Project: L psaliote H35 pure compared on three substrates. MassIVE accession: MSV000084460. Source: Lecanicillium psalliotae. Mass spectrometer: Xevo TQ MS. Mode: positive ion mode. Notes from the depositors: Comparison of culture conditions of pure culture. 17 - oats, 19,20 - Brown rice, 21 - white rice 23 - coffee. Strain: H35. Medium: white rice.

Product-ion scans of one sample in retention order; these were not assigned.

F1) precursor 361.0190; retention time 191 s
mz_array = [136.0625, 346.1943, 243.0159, 324.1007, 321.0583, 323.0728, 248.9753, 205.0776, 321.0883, 193.1285, 223.0573, 332.1005, 347.1003, 319.1134, 255.0705, 179.9929, 328.0875, 343.1117];
intensity_array = [100, 20, 12, 12, 11, 11, 10, 10, 9, 9, 9, 8, 8, 8, 8, 7, 6, 6];

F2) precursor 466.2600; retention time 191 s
mz_array = [334.1875, 466.2659, 333.1718, 290.1644, 247.1194, 136.0636, 111.0558, 289.0615, 253.0475, 312.9830, 347.0927, 448.1584, 290.1479, 450.2828, 334.3390, 335.1861, 124.0358, 450.2326];
intensity_array = [100, 39, 20, 20, 14, 12, 12, 10, 9, 9, 9, 8, 8, 8, 7, 7, 7, 7];

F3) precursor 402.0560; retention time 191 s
mz_array = [361.1951, 387.0697, 385.1633, 386.0928, 361.0454, 358.0856, 352.1300, 384.1241, 193.0026, 236.1883, 225.0615, 363.2086, 357.0957, 245.1156, 257.0829, 229.1030, 360.1261, 233.0052];
intensity_array = [100, 32, 17, 17, 15, 15, 14, 13, 13, 12, 12, 11, 11, 11, 10, 10, 10, 10];

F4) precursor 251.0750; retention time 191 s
mz_array = [234.1442, 222.9543, 209.0784, 211.0484, 235.1509, 213.0711, 191.0233, 234.1137, 236.1205, 213.1088, 165.0139, 217.0561, 209.0061, 157.0793, 235.1174, 232.1368, 189.0512, 211.0067];
intensity_array = [100, 63, 61, 55, 47, 46, 43, 43, 42, 42, 41, 41, 38, 37, 33, 30, 27, 27];

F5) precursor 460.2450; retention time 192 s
mz_array = [246.1343, 189.0786, 123.1163, 332.1698, 247.1385, 102.0910, 397.9101, 99.0461, 329.2167, 328.2127, 411.0982, 298.2008, 445.1450, 278.2037, 123.1239, 300.9968, 82.0736, 422.0790];
intensity_array = [100, 10, 7, 6, 6, 5, 4, 4, 4, 3, 3, 3, 3, 3, 2, 2, 2, 2];

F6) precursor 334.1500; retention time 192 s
mz_array = [136.0622, 316.0715, 316.1742, 288.0776, 317.0731, 251.0116, 317.1732, 253.0246, 255.0180, 168.0657, 258.0591, 317.1114, 233.0085, 319.1636, 137.0659, 260.0926, 297.1727, 181.1278];
intensity_array = [100, 45, 43, 21, 15, 13, 12, 10, 8, 8, 8, 8, 8, 7, 7, 7, 6, 5];

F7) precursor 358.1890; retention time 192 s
mz_array = [216.1257, 144.1026, 87.0434, 340.2393, 339.1051, 322.0727, 318.9922, 329.1279, 100.0747, 341.0917, 159.0692, 316.0756, 340.0425, 122.1094, 275.0591, 279.0952, 136.0637, 342.1319];
intensity_array = [100, 51, 34, 33, 28, 25, 24, 21, 20, 19, 17, 17, 16, 16, 16, 16, 16, 16];

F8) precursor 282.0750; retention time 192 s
mz_array = [235.1000, 242.0934, 243.0830, 225.0696, 182.0173, 256.1447, 241.0628, 157.0786, 245.0804, 265.1395, 242.0685, 238.0626, 239.0791, 244.0802, 225.0335, 240.0816, 264.1629, 195.0234];
intensity_array = [100, 97, 58, 51, 47, 43, 41, 41, 38, 34, 31, 30, 28, 28, 26, 26, 25, 24];

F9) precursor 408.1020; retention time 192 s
mz_array = [368.2373, 327.2111, 136.0613, 367.1226, 369.2469, 326.9476, 365.1323, 351.2150, 171.1471, 392.1601, 109.9873, 310.0838, 369.2709, 390.2179, 353.1531, 369.1237, 366.1966, 290.0212];
intensity_array = [100, 81, 31, 23, 21, 19, 17, 14, 14, 13, 13, 13, 11, 11, 11, 11, 10, 9];

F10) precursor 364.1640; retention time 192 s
mz_array = [136.0610, 346.1916, 265.0562, 283.0403, 347.1104, 350.1971, 346.1162, 321.1344, 258.1158, 325.0713, 347.1864, 239.0506, 323.1292, 349.1068, 327.0809, 171.1171, 349.1721, 173.9569];
intensity_array = [100, 43, 32, 29, 25, 24, 22, 20, 19, 17, 16, 13, 13, 13, 12, 12, 12, 12];

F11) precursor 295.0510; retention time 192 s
mz_array = [257.1021, 277.1074, 255.0561, 237.0681, 279.0115, 215.9744, 256.2645, 256.0780, 239.1016, 257.0126, 258.0386, 277.1551, 253.1050, 255.1141, 124.0424, 256.1162, 269.0769, 247.1420];
intensity_array = [100, 93, 76, 68, 67, 67, 64, 59, 53, 52, 52, 49, 45, 45, 44, 42, 41, 41];

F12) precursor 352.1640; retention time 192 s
mz_array = [136.0629, 334.1882, 335.1899, 293.0614, 336.1836, 334.1268, 316.1759, 312.1785, 177.0574, 254.8639, 312.1012, 169.1402, 251.1039, 322.1543, 290.1367, 305.1443, 338.1144, 303.0961];
intensity_array = [100, 88, 24, 18, 15, 14, 13, 13, 11, 10, 9, 8, 8, 7, 7, 7, 7, 6];

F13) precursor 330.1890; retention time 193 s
mz_array = [116.1078, 136.0625, 123.1179, 316.1751, 102.0929, 314.1602, 84.0829, 316.0691, 249.0623, 119.0308, 142.1196, 311.1200, 291.0493, 258.0435, 288.0789, 187.0710, 117.1105, 254.1004];
intensity_array = [100, 73, 54, 51, 25, 22, 21, 19, 16, 16, 15, 13, 11, 10, 10, 9, 9, 9];

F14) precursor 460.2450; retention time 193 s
mz_array = [246.1332, 414.0836, 418.1429, 456.8631, 300.1389, 276.0564, 423.1128, 376.4195, 338.1806, 404.0716, 246.1478, 58.0669, 429.1580, 416.3123, 445.2129, 123.1188, 415.2344, 207.0468];
intensity_array = [100, 56, 31, 29, 28, 27, 27, 26, 25, 25, 24, 24, 22, 22, 22, 21, 21, 21];

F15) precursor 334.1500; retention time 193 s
mz_array = [136.0628, 316.1751, 316.0697, 290.1624, 317.1819, 317.0724, 288.0825, 137.0643, 272.1566, 267.0840, 297.0965, 296.0561, 293.0569, 292.0481, 294.9902, 293.0984, 290.1478, 287.1167];
intensity_array = [100, 50, 16, 12, 12, 8, 8, 6, 6, 5, 4, 4, 3, 3, 3, 3, 3, 3];

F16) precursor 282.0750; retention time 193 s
mz_array = [185.0691, 254.1270, 242.0956, 243.0816, 225.0717, 157.0779, 130.0639, 238.0954, 242.0662, 255.1337, 157.0678, 266.0681, 265.1476, 241.0672, 238.1056, 198.0728, 244.0853, 267.0818];
intensity_array = [100, 96, 47, 46, 36, 36, 35, 32, 30, 28, 23, 22, 21, 20, 18, 16, 16, 16];

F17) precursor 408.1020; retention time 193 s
mz_array = [368.2356, 327.2088, 325.1959, 375.1920, 369.2312, 281.2081, 351.2162, 345.2219, 322.0788, 393.1867, 308.3134, 213.9689, 320.1127, 173.1417, 136.0620, 367.2137, 392.2170, 328.2146];
intensity_array = [100, 72, 23, 17, 17, 17, 15, 14, 14, 12, 12, 12, 11, 10, 10, 10, 10, 9];

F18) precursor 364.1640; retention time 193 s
mz_array = [136.0618, 346.1895, 137.0638, 348.1420, 168.1173, 349.1831, 327.1204, 347.1875, 327.1059, 348.0883, 327.0817, 345.1392, 301.1708, 317.1728, 274.0267, 299.1464, 123.1161, 137.9701];
intensity_array = [100, 21, 15, 9, 9, 9, 8, 6, 6, 6, 6, 6, 5, 5, 5, 5, 5, 5];

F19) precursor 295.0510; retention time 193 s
mz_array = [255.0830, 213.0706, 255.0417, 254.0974, 249.0037, 253.1544, 149.0054, 253.0650, 207.0605, 201.0730, 251.0687, 214.0561, 249.0504, 256.0834, 256.2617, 280.1151, 254.0626, 181.0048];
intensity_array = [100, 75, 74, 57, 55, 52, 32, 32, 31, 28, 28, 27, 26, 26, 25, 24, 24, 24];

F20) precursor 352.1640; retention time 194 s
mz_array = [334.1877, 136.0624, 335.1873, 338.1693, 315.1371, 336.1775, 292.1510, 311.0675, 130.0635, 337.1701, 310.9262, 316.1757, 337.1243, 189.9326, 292.9273, 293.1369, 267.0784, 253.0527];
intensity_array = [100, 80, 27, 16, 12, 11, 10, 10, 9, 9, 9, 9, 8, 8, 8, 8, 7, 7];

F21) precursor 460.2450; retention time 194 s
mz_array = [445.1563, 329.0341, 161.0976, 421.1855, 330.1572, 423.1575, 216.1255, 417.1844, 431.1484, 225.0926, 348.1276, 306.1757, 362.1281, 400.1513, 446.1441, 293.1009, 230.1053, 349.1884];
intensity_array = [100, 78, 61, 49, 48, 48, 46, 45, 44, 43, 39, 38, 38, 37, 33, 32, 32, 31];

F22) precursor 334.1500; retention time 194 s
mz_array = [136.0626, 316.1763, 290.1613, 278.0235, 317.1774, 244.9794, 247.0175, 297.0141, 85.0571, 320.0889, 319.0584, 316.1011, 291.1109, 291.1579, 293.0551, 79.0529, 317.0952, 296.0197];
intensity_array = [100, 39, 17, 8, 7, 6, 6, 5, 4, 4, 4, 3, 3, 3, 3, 3, 3, 2];

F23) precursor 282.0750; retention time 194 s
mz_array = [240.0817, 242.0466, 254.1299, 185.0712, 157.0789, 130.0652, 241.0589, 225.0856, 224.0399, 242.0980, 241.0818, 223.0549, 243.0505, 255.1290, 196.0901, 243.0835, 186.0767, 225.0181];
intensity_array = [100, 56, 52, 27, 25, 20, 15, 14, 10, 10, 10, 9, 9, 8, 8, 8, 7, 7];

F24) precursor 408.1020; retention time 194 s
mz_array = [368.2419, 392.2027, 327.2151, 393.2016, 183.0661, 345.2174, 327.1982, 304.0154, 390.1846, 230.0993, 328.2167, 394.1913, 393.0682, 368.2697, 369.1254, 316.1911, 390.2149, 370.2331];
intensity_array = [100, 89, 75, 57, 27, 26, 24, 24, 24, 24, 24, 24, 23, 20, 19, 17, 17, 16];

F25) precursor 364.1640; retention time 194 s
mz_array = [136.0630, 285.9413, 349.0954, 320.1703, 326.1496, 349.0729, 347.1651, 348.1325, 302.1615, 348.1740, 350.0809, 241.9504, 230.0983, 303.9549, 346.1015, 349.1281, 300.0607, 350.1907];
intensity_array = [100, 81, 34, 29, 27, 27, 23, 21, 18, 17, 12, 12, 11, 11, 11, 11, 11, 9];

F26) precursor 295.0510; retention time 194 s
mz_array = [258.0925, 240.0818, 165.0660, 280.1082, 212.0843, 137.0711, 256.2633, 255.0402, 223.0546, 254.0947, 255.0788, 208.0605, 256.0595, 254.0426, 255.0568, 257.0585, 270.1290, 210.0954];
intensity_array = [100, 16, 12, 7, 4, 4, 3, 2, 2, 2, 2, 2, 2, 2, 2, 2, 1, 1];

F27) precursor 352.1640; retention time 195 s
mz_array = [136.0616, 334.1872, 254.8730, 336.0988, 335.1871, 189.9434, 230.0886, 336.1765, 316.1685, 145.0125, 230.1036, 338.1472, 230.9660, 311.0966, 168.0667, 311.0671, 214.1294, 312.1754];
intensity_array = [100, 57, 21, 17, 11, 10, 10, 10, 9, 9, 8, 7, 7, 7, 6, 6, 6, 6];

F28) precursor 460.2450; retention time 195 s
mz_array = [441.1672, 460.2492, 230.0951, 423.1652, 237.0982, 242.0484, 287.1011, 442.1864, 445.1392, 321.6527, 414.2083, 136.0633, 416.2641, 401.2293, 441.1851, 445.1642, 197.0142, 415.0789];
intensity_array = [100, 98, 90, 78, 68, 63, 49, 44, 41, 41, 39, 38, 33, 32, 31, 31, 31, 30];

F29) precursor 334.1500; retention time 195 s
mz_array = [136.0624, 316.1769, 271.0403, 289.0516, 137.0596, 317.1789, 317.0952, 216.0296, 194.1096, 275.0847, 294.0963, 318.1738, 253.1017, 293.0557, 197.0455, 220.0228, 291.0740, 290.0671];
intensity_array = [100, 43, 25, 20, 11, 7, 7, 5, 5, 5, 5, 5, 5, 5, 4, 4, 4, 4];

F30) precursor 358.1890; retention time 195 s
mz_array = [318.0527, 318.0789, 300.0571, 136.0579, 314.0936, 230.0928, 290.0727, 298.2024, 181.0368, 162.9223, 316.0390, 319.1100, 244.0813, 160.1015, 303.0213, 321.0805, 315.0466, 341.1702];
intensity_array = [100, 97, 81, 75, 69, 67, 63, 62, 62, 61, 57, 56, 51, 49, 46, 43, 42, 40];

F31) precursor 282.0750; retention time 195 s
mz_array = [240.0810, 242.0474, 243.0491, 241.0850, 196.0912, 224.0361, 196.0417, 266.0965, 178.0580, 235.0891, 215.0520, 223.0502, 240.0415, 267.0916, 241.0546, 254.1259, 157.9935, 197.0421];
intensity_array = [100, 68, 14, 13, 12, 9, 8, 8, 6, 5, 5, 5, 4, 4, 4, 3, 3, 3];

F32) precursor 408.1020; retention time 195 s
mz_array = [327.2094, 368.2329, 392.2049, 230.1030, 249.1582, 393.1962, 375.1385, 328.2157, 390.2169, 369.2391, 325.1983, 391.1426, 242.0466, 390.1486, 390.1876, 357.0423, 367.1290, 376.1399];
intensity_array = [100, 87, 83, 41, 33, 30, 28, 25, 25, 21, 20, 20, 19, 17, 16, 16, 13, 13];

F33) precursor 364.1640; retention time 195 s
mz_array = [348.1358, 136.0633, 320.1371, 349.1349, 230.0935, 212.0878, 302.1588, 221.0918, 349.0829, 346.1783, 350.1330, 242.0909, 293.1301, 326.1523, 321.1394, 175.0764, 285.9467, 157.0755];
intensity_array = [100, 45, 20, 19, 16, 8, 6, 6, 6, 6, 6, 6, 5, 5, 5, 4, 4, 4];

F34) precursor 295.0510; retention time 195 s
mz_array = [258.0925, 277.1037, 240.0771, 277.0208, 277.1554, 165.0658, 212.0854, 256.2661, 279.0798, 280.1279, 256.0800, 224.0168, 253.1024, 266.1481, 253.0685, 257.9797, 236.0314, 263.1343];
intensity_array = [100, 16, 13, 7, 7, 5, 4, 4, 4, 4, 3, 3, 3, 3, 3, 3, 3, 3];

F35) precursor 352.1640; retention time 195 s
mz_array = [136.0618, 334.1887, 308.0961, 316.1789, 289.0982, 335.1902, 352.1638, 305.0748, 333.1051, 333.0828, 267.0810, 225.0122, 271.1572, 292.1124, 334.1373, 197.0398, 336.1558, 290.0591];
intensity_array = [100, 77, 24, 23, 17, 16, 16, 15, 15, 15, 14, 13, 12, 12, 11, 10, 10, 10];

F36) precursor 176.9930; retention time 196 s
mz_array = [145.0296, 117.0350, 96.9618, 149.0612, 89.0386, 98.9599, 118.0347, 163.0458, 137.9895, 149.1306, 162.0354, 165.0825, 140.0509, 162.0512, 146.0303, 137.0880, 128.9507, 131.0911];
intensity_array = [100, 88, 49, 33, 29, 19, 19, 13, 13, 11, 11, 8, 8, 7, 7, 6, 5, 5];

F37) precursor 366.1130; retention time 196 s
mz_array = [348.1339, 349.1357, 221.0937, 234.0365, 242.0908, 320.1396, 350.0001, 327.0727, 322.1011, 289.0955, 348.2053, 136.0599, 324.0872, 190.0482, 136.0738, 287.0811, 293.1264, 308.2226];
intensity_array = [100, 29, 20, 17, 16, 15, 14, 12, 10, 9, 9, 8, 7, 7, 7, 6, 6, 6];

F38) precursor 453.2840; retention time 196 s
mz_array = [407.0824, 361.0773, 379.0872, 408.0841, 362.0773, 409.0900, 380.0906, 435.3340, 363.0877, 410.0850, 234.0325, 396.1052, 392.1021, 438.1195, 317.0854, 394.1206, 389.0705, 333.0822];
intensity_array = [100, 49, 23, 21, 10, 6, 5, 4, 3, 2, 2, 2, 2, 2, 1, 1, 1, 1];

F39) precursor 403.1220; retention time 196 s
mz_array = [361.0764, 379.0865, 357.1358, 230.0993, 317.0853, 262.0284, 234.0345, 363.0927, 315.0698, 389.0685, 333.0871, 358.1470, 387.1490, 368.1078, 218.0379, 384.1409, 231.1025, 360.0948];
intensity_array = [100, 23, 15, 12, 7, 6, 4, 4, 3, 3, 2, 2, 2, 2, 2, 2, 2, 2];

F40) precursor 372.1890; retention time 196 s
mz_array = [202.1069, 330.0874, 356.1158, 102.0909, 234.0360, 356.0953, 216.1255, 262.0277, 228.0457, 330.1015, 285.1004, 331.1276, 287.0622, 339.1771, 332.1222, 328.1407, 355.1389, 286.0957];
intensity_array = [100, 98, 91, 63, 59, 47, 45, 44, 41, 36, 34, 33, 32, 31, 29, 26, 25, 25];

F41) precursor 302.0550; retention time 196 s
mz_array = [262.0296, 218.0394, 263.0314, 264.0435, 234.0343, 286.1552, 219.0428, 288.1957, 174.0498, 285.1591, 216.0256, 244.0201, 286.1200, 246.0392, 268.1122, 280.0412, 190.0443, 220.0037];
intensity_array = [100, 48, 13, 13, 8, 7, 6, 6, 6, 5, 5, 3, 3, 3, 3, 2, 2, 2];

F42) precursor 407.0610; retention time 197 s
mz_array = [361.0765, 362.0794, 379.0869, 317.0843, 363.0830, 234.0340, 380.0884, 262.0291, 333.0796, 315.0668, 389.0723, 335.1018, 392.1168, 327.2157, 318.0909, 218.0422, 319.1108, 364.0879];
intensity_array = [100, 27, 22, 9, 8, 7, 5, 5, 4, 4, 3, 2, 2, 2, 2, 1, 1, 1];

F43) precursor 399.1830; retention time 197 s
mz_array = [357.1376, 356.1014, 262.0289, 230.0962, 255.9652, 234.0330, 328.0924, 352.0815, 383.1577, 359.1840, 230.0150, 371.1726, 242.1078, 358.1223, 356.0665, 385.1096, 356.1447, 355.1408];
intensity_array = [100, 46, 43, 37, 37, 32, 27, 26, 25, 24, 24, 23, 22, 22, 21, 21, 19, 19];

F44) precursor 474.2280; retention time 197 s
mz_array = [260.1106, 474.2312, 457.1822, 216.1232, 252.0498, 430.0684, 441.0552, 203.0595, 432.1008, 437.8366, 456.1630, 300.9213, 455.1478, 333.0249, 345.0235, 458.1282, 261.1179, 341.1349];
intensity_array = [100, 82, 27, 19, 17, 16, 15, 15, 15, 15, 15, 14, 14, 14, 14, 14, 13, 13];

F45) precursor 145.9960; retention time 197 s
mz_array = [128.0501, 129.0538, 101.0401];
intensity_array = [100, 9, 3];

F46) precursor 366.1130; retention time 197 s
mz_array = [327.1143, 136.0634, 334.1900, 348.2006, 281.1161, 253.9935, 328.1158, 350.1021, 348.1685, 335.1875, 351.1469, 282.1172, 322.0979, 170.0449, 210.0078, 324.0848, 323.1060, 350.1785];
intensity_array = [100, 72, 39, 21, 15, 14, 13, 12, 11, 11, 10, 8, 8, 8, 7, 7, 7, 6];

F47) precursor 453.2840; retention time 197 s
mz_array = [407.0815, 361.0689, 407.1715, 438.1099, 408.0767, 379.0896, 396.1060, 362.0800, 392.1148, 435.3325, 408.1836, 234.0339, 322.2495, 394.1167, 281.1133, 410.0829, 380.0869, 396.0808];
intensity_array = [100, 52, 45, 25, 23, 21, 19, 14, 14, 13, 12, 12, 11, 10, 9, 8, 8, 7];

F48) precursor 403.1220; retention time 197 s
mz_array = [361.0804, 230.0973, 379.0876, 368.1061, 389.1562, 239.0544, 370.0501, 386.1107, 301.0451, 312.0717, 331.0959, 234.0298, 316.0717, 357.1307, 364.0082, 387.1960, 310.9354, 180.0238];
intensity_array = [100, 32, 26, 26, 23, 23, 21, 19, 18, 18, 18, 17, 17, 16, 15, 15, 13, 13];

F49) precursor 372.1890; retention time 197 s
mz_array = [355.0678, 331.1249, 267.0005, 350.6549, 356.1152, 123.1141, 329.0710, 357.1214, 195.0267, 271.1125, 354.1732, 223.9600, 244.9769, 159.0593, 354.1295, 193.1425, 354.1887, 356.1682];
intensity_array = [100, 94, 90, 87, 86, 77, 76, 75, 73, 69, 63, 61, 59, 59, 55, 54, 52, 51];

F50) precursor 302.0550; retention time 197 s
mz_array = [262.0285, 285.1598, 218.0391, 264.0561, 257.1665, 160.0755, 267.1508, 286.1215, 258.0823, 239.1540, 185.0594, 263.0327, 272.0945, 136.0697, 265.0535, 284.1748, 283.0960, 268.1160];
intensity_array = [100, 80, 37, 33, 23, 21, 16, 15, 11, 11, 11, 10, 10, 10, 10, 10, 10, 9];

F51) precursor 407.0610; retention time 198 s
mz_array = [327.2098, 368.2338, 391.1241, 361.0757, 363.1418, 375.1258, 379.0854, 368.2482, 271.1181, 361.0957, 362.0733, 369.1494, 373.1186, 365.1289, 391.0731, 369.2330, 302.2031, 199.0613];
intensity_array = [100, 82, 67, 65, 59, 56, 56, 52, 50, 48, 45, 45, 41, 39, 39, 39, 38, 37];

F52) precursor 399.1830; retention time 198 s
mz_array = [359.1849, 356.1068, 360.1847, 380.1721, 352.0976, 366.0867, 338.0930, 381.1411, 381.1053, 380.1335, 362.1164, 383.1750, 351.0025, 234.0343, 384.1660, 338.0362, 384.1051, 380.1079];
intensity_array = [100, 58, 31, 28, 24, 23, 22, 20, 18, 16, 14, 14, 14, 14, 14, 13, 13, 12];

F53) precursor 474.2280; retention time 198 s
mz_array = [433.1854, 427.1670, 436.1922, 225.0478, 457.1456, 435.1846, 437.2144, 474.2318, 459.2086, 429.2145, 435.1589, 431.1653, 260.1114, 416.1800, 283.0785, 262.0362, 434.1921, 419.1469];
intensity_array = [100, 20, 17, 17, 16, 14, 13, 13, 13, 13, 12, 11, 10, 10, 10, 10, 9, 9];

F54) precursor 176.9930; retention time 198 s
mz_array = [117.0345, 96.9635, 137.9873, 98.9671, 145.0256, 98.9589, 96.9545, 140.0290, 137.9975, 128.9479, 116.9780, 137.0216, 165.0687, 121.0745, 79.0207, 139.0352, 57.9380, 153.0592];
intensity_array = [100, 85, 58, 51, 49, 46, 45, 40, 33, 29, 25, 14, 14, 13, 12, 12, 12, 12];

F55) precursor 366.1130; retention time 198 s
mz_array = [327.1129, 328.1146, 281.1070, 253.9978, 299.1182, 136.0617, 210.0082, 170.0387, 306.0899, 214.0332, 348.1324, 351.1705, 282.1109, 351.1033, 329.0696, 351.1451, 349.1376, 309.1045];
intensity_array = [100, 19, 19, 10, 7, 5, 5, 4, 4, 4, 3, 3, 3, 2, 2, 2, 2, 2];

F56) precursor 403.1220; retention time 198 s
mz_array = [358.1289, 366.0875, 340.1086, 369.0851, 356.1111, 388.1811, 384.1085, 387.1043, 349.1403, 387.1801, 357.1193, 356.0967, 384.1600, 229.0695, 211.0529, 338.1012, 346.9308, 385.1203];
intensity_array = [100, 100, 92, 75, 63, 60, 55, 43, 42, 38, 38, 38, 36, 34, 34, 34, 33, 33];

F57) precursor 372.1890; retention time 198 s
mz_array = [329.0713, 272.1469, 229.0657, 116.1081, 330.1276, 335.1434, 159.0670, 353.1522, 309.1194, 244.1569, 329.1534, 355.1364, 355.0747, 253.1041, 211.0564, 327.1447, 356.1099, 358.1226];
intensity_array = [100, 83, 60, 58, 56, 56, 42, 41, 32, 28, 28, 26, 26, 25, 25, 24, 23, 21];

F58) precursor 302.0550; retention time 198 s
mz_array = [285.1602, 264.0577, 262.0337, 262.0468, 255.0838, 265.0524, 286.1659, 136.0605, 229.0643, 181.1077, 268.1412, 287.0613, 257.1680, 265.1000, 144.0791, 198.0620, 241.1028, 260.0255];
intensity_array = [100, 80, 35, 33, 33, 31, 31, 27, 24, 19, 18, 17, 16, 16, 14, 13, 13, 12];

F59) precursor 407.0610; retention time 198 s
mz_array = [368.2378, 327.2100, 365.1135, 393.1971, 391.1284, 253.1112, 349.1551, 345.2191, 390.2180, 389.2006, 373.1246, 351.1527, 329.1346, 367.1388, 363.1376, 391.1500, 202.1817, 388.1692];
intensity_array = [100, 56, 42, 41, 36, 34, 30, 28, 28, 26, 26, 25, 24, 24, 23, 23, 22, 21];

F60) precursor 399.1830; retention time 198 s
mz_array = [381.1454, 380.1429, 361.1950, 359.0302, 188.1288, 234.0281, 356.1111, 359.1059, 360.0343, 399.1822, 366.1056, 380.2074, 383.1834, 319.0588, 363.1880, 382.2115, 257.1488, 312.1284];
intensity_array = [100, 89, 87, 85, 74, 56, 51, 49, 47, 47, 45, 45, 45, 45, 40, 34, 33, 32];
